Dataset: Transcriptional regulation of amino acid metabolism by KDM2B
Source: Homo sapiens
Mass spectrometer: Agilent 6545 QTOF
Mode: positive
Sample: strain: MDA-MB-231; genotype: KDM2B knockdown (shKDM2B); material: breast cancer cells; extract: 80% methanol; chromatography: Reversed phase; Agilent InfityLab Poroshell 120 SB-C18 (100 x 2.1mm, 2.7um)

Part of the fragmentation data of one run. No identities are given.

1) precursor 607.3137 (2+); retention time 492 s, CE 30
136.0758 100
120.0811 17
166.0869 13
84.0819 12
885.4759 11
87.0557 10
216.0991 9
315.1634 9
129.1023 8
250.1198 8

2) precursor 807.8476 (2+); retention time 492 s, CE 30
136.0762 100
129.1027 49
510.2130 46
311.1223 31
159.0908 30
510.7195 26
514.1741 17
589.2634 16
130.0648 14
403.1676 11

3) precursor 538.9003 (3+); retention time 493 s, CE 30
136.0763 100
148.0597 48
159.0908 35
129.1023 30
510.2163 29
130.0493 28
589.2634 19
510.7195 17
311.1271 17
482.2072 16

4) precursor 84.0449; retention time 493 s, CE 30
84.0453 100
56.0506 21
55.0552 6
71.9530 1

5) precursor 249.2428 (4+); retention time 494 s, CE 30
140.1437 100
464.4174 25
358.3416 18
302.2785 14
576.5457 13
70.0367 11
141.1469 11
161.0965 9
465.4247 6
603.5601 5

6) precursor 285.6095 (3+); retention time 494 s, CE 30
140.1439 100
464.4185 28
165.0906 13
603.5460 12
70.4252 12
576.5440 11
269.1371 11
141.1469 10
251.1283 10
465.4247 8

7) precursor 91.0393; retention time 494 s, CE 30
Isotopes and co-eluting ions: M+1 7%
72.0816 100
59.0308 32
73.0460 12
77.0415 11
70.0661 9
65.0394 3

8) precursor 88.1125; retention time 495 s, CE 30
70.0661 100
72.9987 10
69.0705 4
56.0506 3
72.0451 3

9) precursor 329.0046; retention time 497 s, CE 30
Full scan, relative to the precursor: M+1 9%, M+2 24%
98.9843 100
89.0603 9
174.9928 9
176.9901 4
133.0864 3

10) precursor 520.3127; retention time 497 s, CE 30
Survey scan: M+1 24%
115.0564 100
159.0830 55
203.1091 17
114.0600 14
89.0604 8
158.0850 7
133.0660 5
117.0916 3
87.0450 3
73.0656 3

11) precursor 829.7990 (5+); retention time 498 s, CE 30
316.1148 100
387.1521 60
288.1172 22
317.1146 11
1114.8734 8
1091.5552 8
1002.5179 7
486.2291 7
1002.1567 7
1016.5421 7

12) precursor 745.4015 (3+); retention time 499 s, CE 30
200.1039 100
201.0878 86
183.1500 59
778.3749 56
865.4266 51
218.1144 42
211.1457 40
853.4763 38
779.3816 37
803.4385 36

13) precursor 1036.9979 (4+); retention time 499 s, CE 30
316.1148 100
387.1519 69
288.1174 21
388.1523 13
317.1197 12
486.2167 9
657.3013 8
1502.7731 6
640.2703 6
1209.5883 6

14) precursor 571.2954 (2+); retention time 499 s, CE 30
201.1223 100
229.1179 86
743.3619 54
628.3364 48
442.2797 39
300.1574 32
913.4671 28
842.4349 25
143.1174 24
86.0968 16

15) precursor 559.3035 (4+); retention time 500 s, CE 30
200.1036 100
778.3798 73
201.0871 72
183.1494 68
865.4302 68
667.3286 56
803.4381 53
415.2006 52
211.1422 51
171.1130 48

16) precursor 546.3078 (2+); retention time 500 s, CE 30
86.0968 100
157.1333 63
185.1281 24
129.1021 23
315.1315 22
794.4035 19
204.1332 15
136.0757 12
478.1964 12
244.0919 10

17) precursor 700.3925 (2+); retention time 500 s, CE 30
794.4742 100
191.1029 96
143.1188 89
171.1127 73
893.5290 66
695.4039 58
101.0717 56
723.4299 44
230.1145 43
624.3623 43

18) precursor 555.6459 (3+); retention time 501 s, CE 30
136.0764 100
495.9510 88
555.6466 83
501.6240 73
495.6180 60
620.3501 53
419.7476 48
501.2952 42
620.8555 36
538.8233 31

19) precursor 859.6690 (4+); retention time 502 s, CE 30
316.1149 100
387.1518 42
1018.4507 21
1160.0885 20
288.1210 19
919.3760 17
1246.5643 15
984.4904 15
1159.6025 14
1374.6725 14

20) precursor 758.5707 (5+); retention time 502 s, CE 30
316.1153 100
387.1516 47
288.1168 23
317.1191 16
301.1492 15
814.3893 12
1002.1567 11
1058.5299 11
1017.0649 10
1052.5453 9

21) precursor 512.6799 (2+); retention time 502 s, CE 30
146.0638 100
174.0589 97
90.0556 89
212.1031 68
315.1108 59
104.0532 54
161.0926 40
98.0606 29
430.1400 22
88.0401 22

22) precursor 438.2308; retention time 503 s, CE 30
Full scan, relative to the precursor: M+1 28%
375.1642 100
393.1768 75
376.1654 15
394.1765 7
407.1822 5
249.3151 4
277.0286 4
136.0608 4
80.8792 4
85.1024 4

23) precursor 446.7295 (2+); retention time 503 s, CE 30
86.0968 100
591.2511 81
592.2624 21
704.3286 14
149.0230 7
271.0611 7
189.1217 6
71.0862 5
103.0400 5
72.0816 5

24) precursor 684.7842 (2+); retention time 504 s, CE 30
159.0925 100
133.0616 75
247.1039 69
136.0757 59
230.0774 55
244.1073 55
279.0997 37
130.0659 35
213.0519 29
216.1138 27

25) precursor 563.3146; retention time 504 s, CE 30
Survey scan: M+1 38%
393.1769 100
349.1869 45
394.1765 11
375.1641 10
292.1248 8
70.0661 5
350.1850 4
84.0819 4
129.1023 4
439.9066 3

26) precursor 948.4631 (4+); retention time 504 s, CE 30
316.1151 100
387.1524 58
288.1176 21
317.1198 14
301.1499 13
1272.5476 12
1014.4533 12
1371.6273 11
1143.5173 9
1372.6351 9

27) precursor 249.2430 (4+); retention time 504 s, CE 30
140.1436 100
464.4179 28
358.3426 16
302.2788 14
576.5447 12
358.8436 11
157.0494 11
141.1469 9
490.4359 7
302.7834 7

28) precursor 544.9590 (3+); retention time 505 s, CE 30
624.3454 100
638.3342 68
624.8535 57
588.8272 57
132.1022 52
602.8251 50
638.8422 40
589.3312 38
603.3210 36
737.3961 36

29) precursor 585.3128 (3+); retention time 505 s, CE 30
228.0983 100
1178.6735 63
1150.7035 48
590.3502 48
1179.6720 45
159.0755 44
129.1023 44
638.9665 43
176.1068 39
177.0862 38

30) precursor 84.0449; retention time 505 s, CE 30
84.0453 100
56.0506 18
55.0551 4
56.9659 1

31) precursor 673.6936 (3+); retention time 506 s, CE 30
359.1543 100
200.1042 91
183.0771 50
186.1236 43
262.1048 43
213.0877 37
147.0753 35
166.0503 31
906.4846 30
1104.6354 30

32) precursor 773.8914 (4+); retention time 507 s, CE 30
667.3418 100
667.0161 85
667.6852 66
917.1387 14
849.4521 14
757.7293 13
916.4805 13
800.4225 13
800.0790 12
882.8076 11

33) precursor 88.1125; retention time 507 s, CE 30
70.0661 100
72.9988 8
69.0706 4
56.0506 4

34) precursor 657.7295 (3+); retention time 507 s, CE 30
807.9902 100
807.4896 94
812.4951 51
799.4955 50
821.4912 46
713.4559 43
812.9993 42
799.9913 40
330.2044 39
199.1089 35

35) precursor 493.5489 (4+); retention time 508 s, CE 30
807.4905 100
677.9142 86
807.9932 82
713.4606 68
812.4979 65
678.4188 61
762.9592 59
812.9828 50
171.1130 48
199.1806 47

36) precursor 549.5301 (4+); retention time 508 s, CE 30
625.3392 100
783.4051 89
665.3354 79
636.3093 63
425.2657 63
554.3098 54
696.3829 53
156.0759 49
628.3169 43
646.3524 42

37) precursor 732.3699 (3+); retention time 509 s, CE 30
783.4049 100
896.5041 45
665.3330 43
784.4038 34
636.3087 33
627.8054 32
646.3524 32
628.3169 25
696.3829 24
636.8120 20

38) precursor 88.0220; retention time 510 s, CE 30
70.0661 100
69.0706 9
72.9986 6
56.0505 4

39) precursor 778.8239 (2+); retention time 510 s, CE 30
136.0766 100
159.0908 73
229.0949 61
244.1075 56
279.0955 52
171.0748 41
257.1255 40
317.1254 39
595.2233 36
251.1018 34

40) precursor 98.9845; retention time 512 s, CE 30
98.9844 100
81.0706 2
71.0498 2
83.0861 1
70.0661 1
72.0451 1
55.0551 1
74.9968 1
72.9260 1
74.0788 1

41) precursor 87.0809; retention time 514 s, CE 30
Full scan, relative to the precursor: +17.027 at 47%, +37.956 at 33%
70.0662 100
69.0706 58
72.9987 14
56.0506 5
53.0031 4
55.0551 3

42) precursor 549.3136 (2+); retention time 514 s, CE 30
86.0969 100
205.0811 61
458.2254 51
369.1786 37
215.1412 27
129.1023 27
170.0460 23
136.0623 23
527.3145 23
186.1237 22

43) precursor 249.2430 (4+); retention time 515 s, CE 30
140.1437 100
464.4171 26
358.3431 13
576.5457 13
302.2803 12
141.1470 11
358.8429 10
70.3608 9
161.0965 7
465.4247 7

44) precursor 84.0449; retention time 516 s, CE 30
84.0453 100
56.0506 20
55.0551 5

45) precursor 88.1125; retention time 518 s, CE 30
70.0661 100
72.9987 9
69.0706 5
56.0506 4
72.0451 4

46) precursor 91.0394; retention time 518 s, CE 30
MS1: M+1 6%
72.0817 100
59.0308 31
73.0466 15
77.0415 14
70.0661 5

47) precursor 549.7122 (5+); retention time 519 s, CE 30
770.4057 100
641.3586 51
795.4674 49
621.3530 43
771.4041 41
795.9553 37
512.3206 34
621.6887 34
695.8936 32
742.4138 30

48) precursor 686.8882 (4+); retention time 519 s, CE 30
770.4048 100
686.8932 81
795.4584 75
795.9507 67
931.5278 52
932.0388 39
682.8766 38
655.1206 38
682.6420 37
731.4093 35

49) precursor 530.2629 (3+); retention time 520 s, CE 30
136.0765 100
235.1451 91
267.1336 88
177.0866 67
263.1387 38
627.7947 37
665.3300 34
166.0869 33
636.3093 30
628.3020 29

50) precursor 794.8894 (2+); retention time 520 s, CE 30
636.3082 100
665.3375 82
628.2985 76
627.7922 72
636.8138 68
908.4476 47
136.0758 47
287.1506 41
632.7921 35
1271.6061 31

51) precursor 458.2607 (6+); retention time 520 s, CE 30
253.1675 100
770.4087 71
695.8950 71
512.3214 68
270.1911 67
641.3629 49
795.4629 44
530.9739 44
466.2733 36
484.3231 34

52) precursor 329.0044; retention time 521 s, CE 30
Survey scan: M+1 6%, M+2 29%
98.9843 100
174.9922 9
176.9901 4

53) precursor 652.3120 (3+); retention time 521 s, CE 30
314.1364 100
171.1130 75
286.1242 66
159.0584 61
413.2018 59
266.1264 58
187.0519 57
528.2344 57
663.3408 57
199.1060 46

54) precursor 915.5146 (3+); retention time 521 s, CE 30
915.5120 100
872.8185 51
873.1593 50
910.1713 38
873.4800 36
910.5101 31
909.8351 30
867.4836 14
910.8489 13
873.8212 12

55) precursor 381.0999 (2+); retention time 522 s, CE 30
160.0428 100
298.0526 24
231.0442 19
177.0326 17
114.0378 17
217.0634 15
130.0507 12
176.0713 10
235.0217 8
220.0419 6

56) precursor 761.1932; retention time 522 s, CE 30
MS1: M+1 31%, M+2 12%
298.0523 100
231.0441 47
177.0324 33
235.0218 24
130.0506 23
176.0713 21
217.0633 20
295.0736 15
160.0428 13
527.1312 13

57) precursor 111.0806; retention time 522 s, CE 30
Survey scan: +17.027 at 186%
111.0806 100
69.0706 48
55.0551 47
83.0502 25
70.0661 17
68.0503 16
89.0269 16

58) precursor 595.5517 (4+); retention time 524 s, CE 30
518.2757 100
562.7814 86
765.3994 82
631.9926 62
628.3467 52
567.7695 50
554.2726 47
568.2702 46
677.3483 43
563.2797 41

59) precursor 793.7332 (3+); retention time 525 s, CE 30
1114.5555 100
1115.5782 56
518.2754 53
554.2703 52
562.7829 44
563.2768 34
956.5018 32
1227.6528 32
761.4030 29
1027.5426 28

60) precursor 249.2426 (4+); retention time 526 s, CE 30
140.1437 100
464.4174 25
358.3433 14
576.5476 14
302.2791 13
141.1465 10
161.0965 8
70.3630 7
465.4247 6
358.8448 6

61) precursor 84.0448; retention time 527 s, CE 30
84.0453 100
56.0502 18
55.0551 7
56.9659 1
71.9530 1

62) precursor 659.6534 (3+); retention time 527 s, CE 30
1114.5569 100
136.0766 64
956.5050 59
226.1184 54
814.3911 51
1115.5715 50
1027.5337 50
814.8989 40
756.4255 36
750.3066 36

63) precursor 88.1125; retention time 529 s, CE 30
70.0661 100
72.9987 11
56.0502 4
69.0706 4
72.0451 4

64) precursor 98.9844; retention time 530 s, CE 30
98.9844 100
71.0498 2
83.0861 1
55.0551 1
72.9289 1
80.9745 1
70.0656 1
79.0435 1

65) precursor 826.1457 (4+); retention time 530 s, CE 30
246.0767 100
263.1004 98
280.1295 85
762.4196 53
663.3569 51
396.2255 51
242.1513 49
902.4083 47
592.3140 45
325.1870 36

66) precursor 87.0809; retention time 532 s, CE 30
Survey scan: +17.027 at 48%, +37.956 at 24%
70.0661 100
69.0706 45
72.9988 17
56.0506 7

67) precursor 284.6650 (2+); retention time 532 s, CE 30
120.0811 100
287.1508 32
72.0818 25
421.2530 22
304.1774 21
166.0867 17
121.0845 6
375.2468 6
58.0659 6
288.1547 5

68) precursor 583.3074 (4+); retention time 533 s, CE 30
716.4105 100
717.4112 32
228.1345 32
886.5004 29
815.4696 20
171.1134 19
358.7088 15
887.5240 15
1014.6052 14
299.1731 11

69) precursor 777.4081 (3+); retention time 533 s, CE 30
716.4101 100
228.1345 46
886.5239 36
717.4115 31
815.4718 22
299.1736 19
1014.6082 17
995.5078 17
313.2246 16
887.5264 15

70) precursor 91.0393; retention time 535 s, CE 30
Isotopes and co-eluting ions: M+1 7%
72.0817 100
59.0308 36
77.0416 16
73.0460 15
70.0661 7
58.0344 5
56.0589 4

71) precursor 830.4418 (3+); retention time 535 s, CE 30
359.1526 100
230.1142 80
358.1742 52
1104.6310 41
1462.7673 37
213.0879 32
262.1035 28
906.4871 26
1105.6078 25
769.4302 25

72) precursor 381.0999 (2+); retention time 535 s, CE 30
160.0427 100
298.0524 21
176.0713 20
231.0444 18
217.0632 17
177.0326 14
114.0378 13
354.8363 12
130.0508 10
336.8253 6

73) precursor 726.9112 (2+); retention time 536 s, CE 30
753.4991 100
754.5056 34
187.1077 32
330.1327 24
129.1023 20
215.1023 17
938.6100 15
1052.6428 12
283.1411 9
186.1237 7

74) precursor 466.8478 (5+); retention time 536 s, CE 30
716.4072 100
717.4144 56
1233.5188 21
358.7030 21
976.3962 18
815.4729 17
372.0681 16
552.7535 16
241.5200 16
228.1342 15

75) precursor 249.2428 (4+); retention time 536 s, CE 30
140.1438 100
464.4171 28
302.2787 11
358.3427 10
576.5439 10
141.1469 8
105.0337 7
70.3636 7
236.0024 7
161.0965 6

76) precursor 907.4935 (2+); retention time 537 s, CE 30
787.4346 100
230.1143 43
358.1747 34
788.4448 30
599.3183 25
670.3619 17
486.2367 15
471.2595 13
323.1720 10
313.1880 10

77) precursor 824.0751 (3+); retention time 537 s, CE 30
1055.5254 100
1055.0374 77
926.0026 59
990.5236 47
1056.0461 46
1041.0454 46
263.0856 43
1041.5562 42
926.4814 36
1091.0767 29

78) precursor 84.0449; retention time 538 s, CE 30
84.0453 100
56.0502 20
55.0552 10
71.9524 1

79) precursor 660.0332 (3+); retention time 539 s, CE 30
660.0284 100
605.6844 47
600.0015 46
606.0092 40
136.0762 36
600.3328 34
776.9343 28
576.3338 23
695.4078 23
600.6732 23

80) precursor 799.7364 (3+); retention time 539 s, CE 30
276.1345 100
187.1450 94
166.0854 81
277.1190 78
212.1028 53
889.5381 50
579.3640 41
294.1477 41
216.0990 34
431.2675 33

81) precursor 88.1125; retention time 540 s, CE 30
70.0661 100
72.9987 9
56.0506 4
69.0706 3
72.0816 3

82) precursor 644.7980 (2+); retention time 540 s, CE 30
148.0612 100
244.0926 79
357.1427 67
219.0975 66
229.0814 48
246.1089 47
470.2299 40
114.0552 39
102.0551 22
133.0616 20

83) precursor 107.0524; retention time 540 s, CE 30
91.0551 100
107.0501 88
79.0549 80
75.0270 74
80.0502 67
60.0451 64
72.9307 56

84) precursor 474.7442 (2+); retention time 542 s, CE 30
170.0606 100
159.0925 74
86.0969 44
487.2387 43
227.1019 38
132.0815 37
70.0661 35
356.1458 31
129.1022 30
243.1339 24

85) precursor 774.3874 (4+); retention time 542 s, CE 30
862.4486 100
844.4261 75
995.0039 75
950.4755 67
247.1266 63
994.4980 53
902.4598 52
431.7264 51
950.8091 50
938.4729 49

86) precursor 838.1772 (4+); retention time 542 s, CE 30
753.0618 100
752.7260 66
753.3961 42
968.8298 25
968.5153 25
1094.5371 25
935.1550 20
977.4965 19
684.0181 19
690.3566 19

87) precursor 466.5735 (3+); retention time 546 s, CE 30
591.2509 100
592.2623 33
129.1019 26
704.3287 24
186.1235 20
581.2866 18
338.6740 13
349.1865 12
263.1378 12
235.1451 12

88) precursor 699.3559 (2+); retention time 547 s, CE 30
129.1021 100
186.1233 59
874.4417 55
574.2971 49
591.2502 48
1002.5337 46
136.0756 44
817.4238 39
235.1447 36
583.3042 34

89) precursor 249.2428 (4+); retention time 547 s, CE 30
140.1438 100
464.4170 24
358.3418 21
576.5468 16
302.2800 13
70.3624 11
161.0965 10
215.0903 9
141.1469 8
465.4151 6

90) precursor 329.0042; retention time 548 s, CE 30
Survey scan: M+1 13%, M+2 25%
98.9844 100
174.9929 9
176.9901 3

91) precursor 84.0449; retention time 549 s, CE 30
84.0453 100
56.0502 20
55.0552 13
71.9524 1

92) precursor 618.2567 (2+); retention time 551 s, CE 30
120.0810 100
454.1944 54
86.0969 40
227.0660 17
357.1424 17
132.1017 17
732.3514 14
279.1707 11
121.0845 10
455.1968 10

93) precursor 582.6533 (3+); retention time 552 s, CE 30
737.3928 100
751.3960 83
751.8837 82
737.8931 64
638.3409 41
638.8439 31
624.3475 30
738.4037 25
752.3967 22
603.3210 21

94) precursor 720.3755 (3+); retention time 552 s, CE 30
311.1213 100
1178.6727 61
1179.6699 43
1150.6647 38
710.3909 31
313.1524 28
589.8458 21
1151.6649 21
745.9180 20
710.8924 20

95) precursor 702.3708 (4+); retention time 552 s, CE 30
354.1389 100
266.1592 95
662.8529 90
663.0958 85
336.1284 83
822.0858 78
662.5972 78
239.1137 69
821.7562 65
997.5060 64

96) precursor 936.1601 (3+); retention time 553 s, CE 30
354.1396 100
266.1593 88
336.1275 84
1098.0837 83
482.2348 72
239.1137 67
310.1139 59
963.4985 53
529.3721 53
1097.5986 49

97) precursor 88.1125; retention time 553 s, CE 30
70.0661 100
72.9987 12
56.0502 4
72.0451 3
71.0691 3

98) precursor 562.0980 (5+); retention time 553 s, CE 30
482.2340 100
354.1390 84
613.3375 84
266.1593 75
530.4868 75
701.6941 72
589.6568 70
239.1138 70
613.0074 70
392.2019 68

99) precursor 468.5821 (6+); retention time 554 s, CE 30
239.1138 100
327.7099 88
579.9860 88
589.3175 78
418.2828 76
613.0075 75
486.2597 64
838.3615 61
967.9725 59
661.3360 56

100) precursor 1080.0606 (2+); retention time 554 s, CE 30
1178.6696 100
1150.6633 85
1151.6639 64
1179.6666 64
311.1258 58
313.1516 30
1180.6776 23
1820.9860 21
1822.0255 21
216.1353 19

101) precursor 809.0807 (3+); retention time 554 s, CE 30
276.1340 100
277.1146 75
199.1811 44
445.2839 42
212.1033 42
917.5528 36
216.0959 34
804.4758 32
484.2119 27
313.1512 26

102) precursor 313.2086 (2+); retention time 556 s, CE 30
89.0601 100
133.0859 70
177.1125 23
80.0554 17
102.0684 15
124.0805 13
69.8229 10
91.0548 9
86.0973 9
155.1001 8

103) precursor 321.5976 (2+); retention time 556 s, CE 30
160.0429 100
218.0585 25
114.0379 25
233.0589 19
179.0490 18
91.0550 15
217.0635 12
162.0216 11
336.0986 10
290.0955 9

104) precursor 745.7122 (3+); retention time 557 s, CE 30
295.1304 100
971.0054 70
290.0984 65
403.1401 65
272.0876 65
957.0170 57
385.1382 55
971.4972 54
957.5151 53
201.0875 50

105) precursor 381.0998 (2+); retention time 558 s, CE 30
160.0428 100
245.0579 38
217.0633 18
174.0590 17
298.0525 16
114.0378 12
231.0442 12
177.0324 9
309.1276 9
307.1120 8

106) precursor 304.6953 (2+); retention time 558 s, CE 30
89.0601 100
133.0858 55
80.0553 16
102.0688 14
111.1175 13
177.1130 10
73.0294 9
88.0761 8
169.0868 8
124.0809 8

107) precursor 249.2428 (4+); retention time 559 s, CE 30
140.1438 100
464.4174 31
358.3441 21
302.2787 18
576.5446 15
161.0965 11
465.4247 10
141.1469 8
577.5432 8
603.5601 6

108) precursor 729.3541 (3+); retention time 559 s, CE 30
166.0872 100
290.0990 62
272.0882 48
237.1239 39
201.0871 36
357.1807 33
1345.7463 32
385.1383 31
1217.6487 30
242.1514 28

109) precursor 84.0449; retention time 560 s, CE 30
84.0453 100
56.0506 19
55.0551 17
53.0394 1
71.9524 1

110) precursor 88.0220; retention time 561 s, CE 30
70.0661 100
72.9987 11
69.0707 8
56.0502 5
60.0817 4

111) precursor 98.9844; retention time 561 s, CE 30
98.9844 100
71.0498 1
83.0861 1
70.0656 1
72.9289 1
72.0451 1

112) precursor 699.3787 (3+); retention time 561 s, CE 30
870.9616 100
871.4702 100
806.9243 87
631.3123 85
807.4250 72
225.1217 56
750.8722 54
871.9625 45
750.3651 45
928.0089 44

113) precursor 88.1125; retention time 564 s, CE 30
70.0661 100
72.9987 10
56.0505 4
69.0706 3

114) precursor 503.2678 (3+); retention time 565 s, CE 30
110.0717 100
269.1616 59
129.1021 54
237.1348 38
120.0811 16
209.1401 13
251.1509 13
931.3966 10
344.1241 10
166.0625 10

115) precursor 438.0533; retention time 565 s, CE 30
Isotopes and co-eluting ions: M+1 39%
284.0598 100
256.0648 68
186.9789 64
250.0213 62
260.0245 62
168.9696 32
273.0572 27
192.0336 22
291.0622 14
289.0289 12

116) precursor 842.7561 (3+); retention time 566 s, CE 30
1114.5541 100
665.3364 51
1115.5771 51
636.3068 50
1227.6616 40
627.8062 38
636.8098 34
956.5035 32
1027.5409 31
628.2906 24

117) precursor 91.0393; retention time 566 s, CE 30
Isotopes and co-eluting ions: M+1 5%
72.0816 100
59.0308 34
73.0466 19
77.0408 15
70.0661 7
65.0394 4
83.0674 3

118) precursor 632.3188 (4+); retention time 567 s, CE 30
665.3362 100
680.6857 67
681.0216 66
641.8050 62
726.7087 57
765.4018 47
726.3672 45
636.8082 43
627.8069 43
636.3068 42
